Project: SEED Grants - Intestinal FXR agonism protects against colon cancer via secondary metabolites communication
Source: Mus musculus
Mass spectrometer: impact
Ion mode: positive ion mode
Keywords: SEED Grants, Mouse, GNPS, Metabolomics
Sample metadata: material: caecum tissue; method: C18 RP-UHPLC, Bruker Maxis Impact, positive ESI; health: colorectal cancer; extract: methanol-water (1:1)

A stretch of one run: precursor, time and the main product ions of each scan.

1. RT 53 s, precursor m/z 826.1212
188.0704, 266
205.0973, 111
622.0286, 999
623.0281, 211

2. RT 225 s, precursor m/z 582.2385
82.9440, 47
120.0680, 51
160.9749, 48
167.1026, 46
175.1169, 43
183.1056, 65
190.1225, 58
194.0907, 41
195.1046, 44
200.1631, 40
210.1263, 109
211.0974, 44
211.1327, 999
212.1352, 186
226.9254, 61
243.0509, 55
254.0467, 53
258.0562, 42
274.9550, 40
377.7746, 52
389.0923, 42
457.6698, 41
463.1495, 47
478.9776, 42
483.1799, 57
484.9655, 52
509.5202, 41

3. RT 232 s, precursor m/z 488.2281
182.0945, 125
183.1014, 999
184.1068, 66
199.0982, 110

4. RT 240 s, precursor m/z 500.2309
196.1147, 101
197.1179, 999
198.1237, 155

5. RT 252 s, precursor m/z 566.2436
197.1189, 47
210.1279, 126
211.1332, 999
212.1373, 153
440.2800, 44

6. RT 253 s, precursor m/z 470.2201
100.1137, 51
166.0782, 45
182.0971, 122
183.1027, 999
184.1054, 133
265.0183, 42
274.0640, 46
283.0942, 45
284.8418, 45
300.9973, 40
302.3104, 42
308.0917, 50
324.1143, 54
332.0901, 48
359.2437, 52
381.2422, 43
462.1695, 42
468.2886, 50

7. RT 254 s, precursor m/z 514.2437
197.1184, 59
210.1281, 149
211.1336, 999
212.1361, 178
481.2130, 43

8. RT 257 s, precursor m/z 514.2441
183.0974, 51
197.1160, 91
210.1279, 112
211.0997, 61
211.1333, 999
212.1389, 151
227.1264, 64
240.9928, 43
514.2489, 53

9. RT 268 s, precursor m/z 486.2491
196.1120, 148
197.1177, 999
198.1217, 139

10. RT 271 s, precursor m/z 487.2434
98.0972, 44
145.1036, 41
183.1071, 52
197.1167, 999
198.1207, 132
353.2491, 170
371.2599, 185
372.2624, 81

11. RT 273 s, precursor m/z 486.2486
196.1113, 101
197.1176, 999
198.1211, 143

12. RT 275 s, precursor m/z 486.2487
196.1111, 100
197.1176, 999
198.1209, 135

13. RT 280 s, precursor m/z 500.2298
183.1011, 114
184.0871, 57
210.0903, 107
211.0968, 999
212.0993, 123

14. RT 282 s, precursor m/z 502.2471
197.1173, 295
210.1287, 73
211.0980, 157
211.1330, 999
212.1363, 172
500.2672, 181

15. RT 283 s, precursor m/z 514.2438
183.1022, 293
184.0858, 76
224.1055, 115
225.1120, 999
226.1143, 152

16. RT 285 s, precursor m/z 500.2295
183.1012, 81
184.0851, 51
197.1168, 108
210.0907, 101
211.0972, 999
211.1340, 154
212.1005, 159

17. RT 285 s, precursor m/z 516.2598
183.1026, 358
184.0851, 113
184.1054, 74
224.1048, 126
225.1122, 999
226.1160, 144

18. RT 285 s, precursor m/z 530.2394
183.1025, 325
184.0854, 111
184.1037, 76
197.1169, 64
224.1037, 140
225.1133, 999
226.1192, 48
227.1209, 53
241.1097, 200
349.1067, 45

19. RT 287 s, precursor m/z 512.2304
142.9746, 44
149.0869, 48
150.0955, 59
175.1521, 67
183.1007, 533
184.0956, 40
189.0954, 45
203.0240, 49
209.1181, 41
222.0989, 55
224.0905, 42
225.1117, 999
226.1141, 208
254.1163, 42
255.1393, 45
286.9491, 50
296.8601, 41
320.9234, 42
331.2090, 46
340.2043, 43
344.2810, 55
358.8408, 47
360.0688, 41
361.0530, 45
439.2951, 120
457.3000, 62
465.2589, 44
478.8103, 48
483.2589, 65
495.1600, 42
505.2442, 47

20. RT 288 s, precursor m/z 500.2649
196.1115, 42
197.1177, 136
210.1269, 94
211.0978, 52
211.1333, 999
212.1368, 131
500.2643, 55

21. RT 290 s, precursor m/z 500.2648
196.1127, 46
197.1184, 199
210.1270, 152
211.0967, 54
211.1337, 999
212.1375, 120
500.2651, 73

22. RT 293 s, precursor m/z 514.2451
116.0655, 53
119.0650, 76
140.0685, 49
149.0575, 55
183.1028, 268
184.0838, 107
185.0885, 100
197.1143, 55
210.1291, 53
224.1045, 176
225.1124, 999
225.1621, 51
226.1187, 125
278.9613, 56
282.9191, 54
311.0053, 54
328.9663, 53
329.0958, 89
347.2112, 52
348.0964, 55
370.9457, 80
416.7706, 58
416.9471, 68
430.2389, 55
443.2046, 59
447.2464, 94
449.2125, 52
469.3142, 57
496.1025, 50
511.2935, 100
512.3040, 64

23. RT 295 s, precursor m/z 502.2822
106.0321, 46
116.9211, 48
152.0646, 48
154.9321, 49
161.1437, 47
187.1165, 45
196.1095, 102
197.1174, 999
198.1221, 179
199.1385, 51
210.1279, 75
211.0958, 579
211.1329, 970
212.1005, 47
212.1373, 85
214.1151, 51
219.1169, 41
247.1820, 61
280.7584, 43
282.8141, 43
291.9990, 41
299.0787, 41
325.9056, 53
335.0171, 43
335.1631, 52
426.8862, 47
484.2805, 52
487.2572, 63
502.2758, 382

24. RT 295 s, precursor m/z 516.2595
132.0827, 49
140.0691, 62
179.0940, 87
180.0797, 50
183.1049, 344
189.1220, 46
190.8394, 66
191.0393, 49
202.1160, 57
204.1724, 66
225.1120, 999
226.1174, 172
226.1457, 54
229.1268, 62
230.0133, 56
232.9661, 56
277.9542, 62
298.0964, 45
304.9861, 45
310.9126, 45
323.9485, 50
327.9998, 47
342.9996, 48
350.8763, 51
356.2645, 52
363.8251, 55
372.9813, 65
386.9893, 52
423.7628, 61
459.1661, 66
478.3012, 81
513.3105, 67

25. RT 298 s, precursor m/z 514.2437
127.0569, 53
139.0733, 57
183.0994, 79
184.0872, 223
185.0888, 97
197.1196, 61
224.1087, 97
225.1122, 999
226.1100, 123
256.2225, 88
337.2445, 62
411.2191, 53
412.2296, 122
413.9633, 72
429.2317, 225
430.2275, 91
431.2765, 73
443.2094, 57
445.1969, 71
447.2402, 380
448.2430, 321
449.2361, 61
456.2571, 72
456.7385, 57
465.2516, 436
466.2532, 339
466.4741, 61
467.2577, 119
481.1717, 71
483.2671, 195
483.7609, 65
484.2709, 198
494.2502, 57
499.1923, 92
511.2555, 58
512.2615, 66

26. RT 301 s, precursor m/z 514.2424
182.0950, 58
183.1025, 331
184.0880, 94
224.1070, 153
225.1120, 999
226.1168, 156
465.2467, 70

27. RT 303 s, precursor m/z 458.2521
99.0414, 71
119.0767, 67
148.0786, 65
165.0714, 75
173.1326, 54
179.0926, 107
181.0826, 72
182.0960, 220
183.1022, 999
183.1744, 65
184.1059, 252
185.1069, 67
187.1425, 81
189.1625, 54
202.1728, 75
203.1379, 67
211.0919, 71
218.1547, 51
242.8971, 57
253.0693, 57
277.0189, 50
298.2419, 51
301.2475, 51
304.0996, 70
332.8735, 70
339.0207, 55
347.1349, 87
372.0586, 52
390.1139, 70
402.8847, 50
406.9767, 50

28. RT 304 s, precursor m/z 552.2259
179.0886, 62
195.1029, 444
196.1117, 357
196.1421, 42
197.1111, 118
213.1115, 59
277.0742, 999
278.0775, 121
279.0694, 105
465.2525, 50

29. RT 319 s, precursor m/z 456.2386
182.0955, 111
183.1023, 999
184.1056, 128

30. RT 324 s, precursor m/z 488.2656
148.0758, 318
185.1144, 69
198.0877, 73
212.1045, 169
213.1123, 999
214.1170, 86
240.9418, 42
276.1540, 43
429.2060, 70

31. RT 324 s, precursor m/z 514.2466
183.1007, 245
184.0852, 55
187.0979, 60
197.1192, 261
198.1278, 40
210.1292, 114
211.1343, 427
211.1725, 52
224.1062, 52
225.1115, 999
226.1161, 176
227.1250, 54
337.2134, 58
373.1737, 40
497.2864, 73
498.2754, 53

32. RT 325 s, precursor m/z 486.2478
146.0584, 108
198.0901, 135
212.1060, 86
213.1119, 999
214.1163, 157
274.1432, 90
486.2490, 42

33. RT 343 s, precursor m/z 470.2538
183.1018, 75
196.1115, 115
197.1175, 999
198.1210, 144

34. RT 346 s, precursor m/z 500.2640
137.0976, 46
175.1523, 56
179.0931, 195
183.1014, 472
184.0860, 40
198.1187, 48
224.1108, 56
225.1124, 999
226.1117, 126
314.3497, 49
372.1962, 41

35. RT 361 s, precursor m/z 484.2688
196.1101, 120
197.1177, 999
198.1212, 134
210.1287, 89
211.1327, 988
212.1373, 255
484.2700, 836

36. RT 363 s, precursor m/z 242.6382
155.0819, 41
163.0638, 77
182.0937, 78
183.1001, 63
196.1114, 125
197.1177, 999
198.1208, 174
211.1365, 58
218.0818, 45

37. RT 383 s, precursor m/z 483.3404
129.0541, 68
138.0533, 57
159.0737, 53
164.1070, 59
181.0909, 55
197.1152, 231
225.0298, 54
231.0191, 64
243.0565, 72
250.0091, 63
271.0071, 48
275.9206, 48
285.0584, 56
285.1419, 47
291.1689, 63
294.9399, 68
320.2083, 64
336.0762, 70
354.0903, 51
395.1408, 48
480.3145, 90
480.3743, 52
481.3221, 213
483.3408, 999

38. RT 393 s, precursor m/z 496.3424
104.1125, 97
107.0828, 70
119.0866, 50
124.9986, 55
174.9966, 50
175.1488, 111
177.0310, 53
184.0722, 999
184.1220, 51
186.0776, 69
209.9964, 61
211.1687, 47
213.0319, 62
270.1152, 57
315.0382, 70
316.9413, 58
325.0982, 55
329.1815, 78
369.1611, 49
376.1276, 49
382.1930, 52
393.2232, 59
402.8223, 50
415.0967, 54
436.4820, 67
442.3162, 50
479.3164, 47

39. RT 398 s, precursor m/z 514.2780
130.8546, 62
146.0601, 80
158.1499, 48
168.0729, 58
175.0858, 69
211.0998, 343
212.1051, 654
213.1115, 102
224.1022, 54
226.1215, 100
227.1285, 999
228.1315, 138
244.9576, 70
288.1538, 76
291.0013, 57
299.1150, 50
331.2097, 61
342.9227, 54
365.1349, 66
387.0457, 55
434.3649, 61
452.2101, 68
455.1356, 52
511.2330, 149
514.2778, 165

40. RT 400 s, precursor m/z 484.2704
196.1119, 134
197.1176, 999
198.1199, 124
